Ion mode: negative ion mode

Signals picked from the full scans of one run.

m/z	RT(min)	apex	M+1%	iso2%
223.058	5.44	1.6e2	-	-
1236.261	5.44	1.4e2	-	-
573.155	5.44	1.0e2	32	-
349.089	5.44	6.7e1	-	-
693.087	5.45	1.1e2	-	-
737.087	5.45	1.0e2	35	-
613.146	5.45	6.8e1	36	-
508.092	5.72	1.2e2	-	-
492.102	5.72	8.6e1	-	-
367.100	5.74	2.1e2	-	-
223.059	5.74	1.9e2	-	-
691.083	5.74	1.6e2	47	45
591.156	5.75	3.8e3	-	-
592.167	5.75	1.2e3	26	5
736.087	5.75	2.9e2	41	14
807.303	5.78	9.3e1	55	-
851.324	5.93	1.2e2	43	-
835.331	5.96	1.6e2	57	-
476.074	5.99	4.6e3	-	-
478.096	5.99	2.0e3	-	-
492.094	5.99	1.4e3	23	-
575.018	5.99	3.1e2	30	21
480.098	5.99	1.4e2	-	-
1006.134	5.99	8.9e1	-	-
547.030	5.99	6.5e1	-	-
477.094	6.00	1.9e3	-	-
479.108	6.00	3.2e2	-	-
953.218	6.00	1.1e2	-	-
494.096	6.04	2.6e2	-	-
591.164	6.19	7.7e2	33	8
821.316	6.19	2.3e2	49	-
519.312	6.29	7.7e1	39	-
530.083	8.93	1.8e2	36	-
197.806	9.87	7.5e1	-	-
197.806	9.98	6.6e1	-	-
197.809	10.10	6.8e1	-	-
197.806	10.68	7.7e1	-	-
197.808	10.82	7.0e1	-	-
160.841	10.87	6.5e1	-	-
197.808	10.99	8.3e1	-	-
